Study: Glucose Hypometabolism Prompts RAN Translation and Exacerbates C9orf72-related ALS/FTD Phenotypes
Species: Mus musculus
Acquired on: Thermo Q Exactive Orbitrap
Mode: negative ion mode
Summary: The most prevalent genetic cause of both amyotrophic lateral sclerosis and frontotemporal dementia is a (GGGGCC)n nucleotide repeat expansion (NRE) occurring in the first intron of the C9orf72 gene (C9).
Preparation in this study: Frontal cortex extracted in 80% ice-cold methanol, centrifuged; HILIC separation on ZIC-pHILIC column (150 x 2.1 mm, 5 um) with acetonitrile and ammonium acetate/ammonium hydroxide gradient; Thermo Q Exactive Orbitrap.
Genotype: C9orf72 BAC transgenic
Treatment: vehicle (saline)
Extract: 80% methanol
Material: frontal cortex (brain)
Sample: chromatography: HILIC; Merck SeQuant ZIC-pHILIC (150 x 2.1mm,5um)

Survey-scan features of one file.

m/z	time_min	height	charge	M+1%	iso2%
195.051	10.63	1.2e6	1	7	-
388.014	10.63	6.8e5	1	14	5
296.062	10.63	6.7e5	1	11	-
278.051	10.63	3.4e5	1	11	-
104.035	10.67	6.9e6	-	-	-
89.024	10.69	7.2e6	-	-	-
96.970	10.69	3.2e6	-	-	-
185.012	10.71	9.8e5	1	4	5
278.000	10.71	8.0e5	-	-	-
286.912	10.71	6.0e5	-	-	-
288.909	10.71	2.9e5	-	-	-
208.934	10.73	6.4e6	-	-	-
210.931	10.73	2.7e6	-	-	-
165.040	10.73	1.6e6	1	6	4
154.062	10.73	7.3e5	1	6	-
209.934	10.73	6.5e5	1	9	38
364.129	10.73	3.8e5	1	11	-
104.035	10.75	1.2e7	1	4	1
96.970	10.75	8.0e6	-	-	-
239.115	10.75	5.6e6	1	11	-
208.986	10.75	4.2e6	-	-	-
210.983	10.75	1.4e6	1	6	-
142.998	10.75	1.4e6	1	5	-
174.088	10.75	8.1e5	1	7	-
170.833	10.75	6.3e5	-	-	-
172.830	10.75	3.5e5	-	-	-
168.836	10.75	3.4e5	-	-	-
132.954	10.77	3.0e5	-	-	-
226.996	10.79	3.4e7	1	7	34
226.012	10.79	2.3e6	1	9	35
111.009	10.79	8.8e5	1	7	-
130.957	10.79	7.0e5	-	-	-
348.087	10.79	5.1e5	1	15	-
114.056	10.79	3.5e5	-	-	-
96.970	10.81	7.4e6	1	1	40
191.020	10.81	4.2e6	1	7	-
173.009	10.81	2.8e6	-	-	-
129.019	10.81	2.7e6	1	7	-
147.030	10.81	2.7e6	1	6	-
192.033	10.81	1.3e6	1	6	6
117.019	10.81	1.2e6	1	6	-
99.009	10.81	1.1e6	-	-	-
132.868	10.81	5.8e5	-	-	-
145.014	10.81	5.7e5	-	-	-
134.865	10.81	3.6e5	-	-	-
85.029	10.81	3.5e5	-	-	-
161.009	10.81	3.3e5	1	9	-
189.004	10.83	9.0e5	1	7	-
404.014	10.83	3.0e5	1	13	29
424.033	10.85	1.1e6	1	15	3
218.035	10.87	3.7e6	1	5	32
693.118	10.87	1.4e6	1	23	7
346.055	10.89	2.8e7	1	10	2
168.043	10.89	4.4e6	1	4	-
538.082	10.89	9.2e5	1	17	5
529.121	10.89	7.0e5	1	18	4
536.067	10.89	4.4e5	1	16	-
383.046	10.91	2.8e5	1	12	-
242.080	10.93	6.2e6	1	7	1
195.051	10.93	6.7e5	-	-	-
381.031	10.93	2.9e5	-	-	-
89.024	10.97	6.1e6	-	-	-
653.139	10.97	8.4e5	1	28	7
88.004	10.97	5.5e5	-	-	-
270.946	10.99	2.7e6	1	7	96
386.002	11.03	6.3e5	1	11	90
89.024	11.05	5.8e6	-	-	-
112.986	11.05	3.9e5	-	-	-
272.089	11.05	3.1e5	-	-	-
306.076	11.07	5.3e7	1	11	4
155.002	11.07	2.2e6	-	-	-
613.160	11.07	1.3e6	1	24	11
328.058	11.09	6.2e5	1	13	5
306.062	11.11	2.9e5	-	-	-
254.951	11.13	1.2e6	1	6	91
299.038	11.13	3.1e5	-	-	-
482.108	11.15	4.1e5	1	16	-
89.024	11.17	5.9e6	-	-	-
365.035	11.19	7.9e5	-	-	-
338.073	11.19	6.7e5	1	15	-
102.056	11.21	3.5e6	-	-	-
115.003	11.21	2.1e6	-	-	-
146.039	11.23	1.5e6	-	-	-
146.037	11.23	4.5e5	-	-	-
146.035	11.23	2.9e5	-	-	-
146.046	11.27	2.3e8	1	0	1
128.035	11.27	1.6e7	1	6	-
147.049	11.27	1.3e7	1	2	1
102.056	11.27	4.3e6	1	5	-
322.078	11.27	1.4e6	1	13	-
315.081	11.27	9.9e5	1	17	-
375.037	11.27	8.2e5	-	-	-
437.019	11.27	7.1e5	1	17	-
87.009	11.27	6.2e5	-	-	-
228.049	11.27	4.7e5	-	-	-
142.998	11.27	4.6e5	-	-	-
278.998	11.27	3.7e5	-	-	-
112.988	11.27	3.5e5	-	-	-
175.024	11.29	2.7e8	1	7	1
359.042	11.29	2.0e7	1	12	3
